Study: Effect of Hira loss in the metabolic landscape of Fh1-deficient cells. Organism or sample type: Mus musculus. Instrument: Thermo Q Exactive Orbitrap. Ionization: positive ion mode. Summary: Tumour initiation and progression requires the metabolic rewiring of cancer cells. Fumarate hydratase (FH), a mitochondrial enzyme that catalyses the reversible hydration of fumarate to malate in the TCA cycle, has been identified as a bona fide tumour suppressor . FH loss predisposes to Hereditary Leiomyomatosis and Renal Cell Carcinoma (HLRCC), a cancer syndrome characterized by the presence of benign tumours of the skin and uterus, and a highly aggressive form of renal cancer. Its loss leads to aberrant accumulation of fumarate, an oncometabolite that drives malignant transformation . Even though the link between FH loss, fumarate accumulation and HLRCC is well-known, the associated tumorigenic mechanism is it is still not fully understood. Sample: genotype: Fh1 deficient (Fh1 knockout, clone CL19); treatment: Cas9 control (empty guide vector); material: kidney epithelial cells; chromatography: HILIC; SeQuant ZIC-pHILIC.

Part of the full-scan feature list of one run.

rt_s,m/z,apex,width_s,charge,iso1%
788,137.071,3.5e8,13,1,0
788,138.074,2.6e7,10,1,3
788,95.060,3.4e6,21,-,-
794,263.087,2.5e6,7,1,11
798,357.249,2.5e6,13,1,21
801,83.060,5.0e6,23,-,-
803,189.160,1.1e7,12,1,8
812,124.087,3.1e6,40,-,-
819,83.060,4.5e6,16,-,-
819,95.060,3.9e6,11,-,-
825,104.071,8.1e6,28,-,-
825,112.087,6.6e6,39,-,-
825,95.060,4.5e6,18,-,-
825,79.021,3.4e6,29,-,-
825,88.076,2.5e6,18,-,-
832,79.021,2.5e6,8,-,-
834,161.128,3.1e6,13,1,10
836,424.101,8.8e6,8,1,17
837,104.070,6.5e6,6,-,-
839,79.021,2.5e6,15,-,-
846,83.060,3.6e6,16,-,-
850,246.181,1.6e7,12,1,11
850,124.087,3.3e6,9,-,-
856,95.060,3.3e6,9,-,-
856,124.087,2.8e6,6,-,-
858,104.071,6.6e6,14,-,-
865,83.060,3.2e6,7,-,-
867,95.060,3.3e6,11,-,-
873,79.021,2.6e6,25,-,-
874,104.070,6.8e6,15,-,-
875,95.060,3.6e6,8,-,-
882,358.200,1.6e7,12,1,13
882,423.182,6.0e6,37,1,17
884,147.113,3.2e7,12,1,6
884,130.086,1.2e7,13,1,6
892,101.071,1.4e7,21,1,4
892,104.071,1.3e7,14,1,5
892,112.087,1.2e7,20,1,5
892,95.060,8.0e6,6,1,6
892,83.060,5.1e6,33,-,-
892,79.021,4.9e6,22,-,-
892,124.087,3.7e6,34,-,-
892,88.076,3.4e6,9,1,4
892,90.091,2.9e6,101,-,-
898,101.071,5.7e6,5,-,-
900,79.021,3.7e6,5,-,-
901,95.060,5.1e6,12,-,-
901,88.076,2.5e6,7,-,-
902,175.119,1.7e8,14,1,6
902,386.206,1.5e7,13,1,13
906,112.087,6.1e6,7,-,-
907,79.021,3.1e6,12,-,-
912,101.071,7.2e6,6,-,-
921,79.021,2.7e6,9,-,-
926,104.071,7.0e6,20,-,-
928,101.071,6.7e6,20,-,-
929,79.021,3.1e6,38,-,-
939,104.071,6.5e6,12,-,-
942,124.087,2.7e6,9,-,-
949,104.071,6.3e6,13,-,-
954,95.060,3.4e6,7,-,-
960,95.060,3.8e6,5,-,-
966,95.060,4.4e6,14,-,-
967,101.071,7.1e6,28,-,-
967,104.071,6.5e6,20,-,-
967,199.169,4.0e6,218,1,13
967,79.021,3.6e6,8,-,-
968,331.001,5.1e6,334,-,-
969,327.007,1.8e7,410,1,10
975,83.060,3.5e6,23,-,-
983,112.087,8.5e6,79,-,-
983,104.071,6.3e6,9,-,-
983,95.060,5.4e6,13,-,-
983,79.021,3.6e6,50,-,-
983,83.060,3.4e6,51,-,-
983,88.076,2.7e6,27,-,-
989,445.164,3.3e6,26,1,15
990,104.071,4.5e6,11,-,-
990,95.060,4.0e6,6,-,-
994,250.051,5.6e6,27,-,-
995,101.071,4.8e6,15,-,-
997,146.165,1.0e7,32,1,8
999,95.060,3.7e6,14,-,-
1005,128.948,2.5e6,6,-,-
1007,212.033,6.9e6,14,1,6
1008,446.846,1.2e7,11,1,5
1008,486.838,6.6e6,11,1,5
1008,530.828,3.4e6,11,-,-
1009,128.953,4.0e8,15,1,1
1009,234.918,9.6e7,14,1,2
1009,274.910,6.6e7,14,1,3
1009,340.882,2.8e7,11,1,4
1009,402.882,1.8e7,11,1,6
1009,380.874,1.6e7,11,1,4
1009,208.938,1.1e7,14,-,-
1009,424.864,1.1e7,11,1,7
1009,716.829,5.7e6,11,1,12
1009,552.810,5.7e6,11,1,10
1009,508.846,5.2e6,11,1,7
1009,358.892,4.9e6,11,1,4
1009,314.902,4.5e6,13,-,-
1009,738.811,3.1e6,10,1,13
1009,614.810,2.6e6,11,1,10
1009,636.792,2.5e6,10,-,-
1010,318.900,3.9e7,14,1,3
1010,252.928,1.5e7,14,1,2
1010,464.882,1.3e7,11,1,7
1010,486.864,1.1e7,11,1,7
1010,570.847,7.4e6,11,1,8
1010,212.936,5.9e6,14,1,2
1010,654.829,5.4e6,11,1,8
1010,800.811,4.5e6,9,1,11
1010,592.828,3.8e6,11,1,9
1010,105.042,3.6e6,9,1,7
1010,676.811,3.1e6,11,-,-
1011,168.946,7.3e7,15,-,-
1011,296.918,2.7e7,14,1,4
1011,380.900,1.8e7,13,1,5
1011,526.883,1.2e7,11,-,-
1011,548.865,1.0e7,11,1,7
1011,632.847,7.8e6,11,1,10
1011,610.865,4.6e6,11,1,10
1011,358.918,4.4e6,14,-,-
1011,694.847,4.3e6,11,1,11
1011,106.972,3.6e6,11,-,-
1011,274.935,3.1e6,14,-,-
1011,884.793,3.0e6,9,1,19
1011,128.959,2.9e6,15,-,-
1011,442.900,2.7e6,13,-,-
1012,130.958,2.5e6,15,-,-
1017,356.855,5.0e6,8,1,3
1017,396.848,3.5e6,7,-,-
1018,250.891,2.1e7,8,1,2
1018,290.884,1.2e7,8,1,2
1018,334.874,7.6e6,8,1,4
1018,312.892,4.8e6,9,-,-
1018,112.087,3.6e6,3,-,-
1018,268.902,3.1e6,9,-,-
1018,418.856,2.8e6,8,-,-
1018,396.874,2.8e6,8,1,5
1018,79.021,2.8e6,6,-,-
1018,542.857,2.5e6,8,1,10
1019,144.927,8.6e7,10,1,1
1019,184.920,1.9e7,9,1,1
1019,78.956,1.1e7,6,-,-
1020,266.865,9.4e6,8,1,3
1020,306.858,5.0e6,8,-,-
1020,350.848,3.1e6,7,1,4
1020,328.866,2.5e6,8,-,-
1022,200.894,8.1e6,9,-,-
1023,160.901,3.5e7,9,1,1
1023,282.839,3.5e6,9,-,-
1024,176.875,6.3e6,9,-,-
1024,94.930,6.1e6,12,-,-
1027,112.087,4.6e6,12,-,-
1027,79.021,2.8e6,7,-,-
1030,250.051,3.1e7,28,1,7
1034,79.021,2.7e6,6,-,-
1038,101.071,4.0e6,20,-,-
1040,104.071,3.0e6,16,-,-
1045,112.087,5.5e6,19,-,-
1045,104.071,3.0e6,5,-,-
1049,146.165,1.3e7,124,-,-
1049,144.982,2.7e6,131,-,-
1050,95.060,3.7e6,30,-,-
1050,79.021,3.1e6,21,-,-
1056,104.071,3.6e6,13,-,-
1060,79.021,3.2e6,7,-,-
1065,95.060,3.6e6,8,-,-
1065,104.071,3.3e6,11,-,-
1073,101.071,4.9e6,38,-,-
1073,95.060,3.8e6,8,-,-
1078,104.071,4.4e6,18,-,-
1078,95.060,4.2e6,14,1,7
1084,234.077,2.9e7,162,-,-
1095,104.071,3.7e6,13,-,-
1096,95.060,3.4e6,9,-,-
1102,112.087,9.2e6,63,1,5
1102,101.071,6.4e6,31,-,-
1102,95.060,5.7e6,17,-,-
1102,104.071,5.7e6,18,1,4
1102,79.021,5.2e6,13,-,-
1102,83.060,2.9e6,27,-,-
1105,79.021,3.9e6,27,-,-
1108,271.143,8.8e6,21,1,8
1120,112.087,5.9e6,11,-,-
1120,101.071,3.6e6,17,-,-
1127,112.087,6.0e6,31,-,-
1127,95.060,3.3e6,6,-,-
1136,95.060,3.5e6,24,-,-
1138,186.124,3.4e6,172,-,-
1146,146.165,7.0e6,34,-,-
1146,79.021,3.7e6,22,-,-
1150,104.071,3.5e6,6,-,-
1153,104.070,3.5e6,7,-,-
1154,445.164,6.8e6,130,-,-
1154,656.251,2.5e6,69,1,27
1160,79.021,5.0e6,14,-,-
1161,112.087,8.9e6,21,-,-
1161,104.071,6.0e6,11,-,-
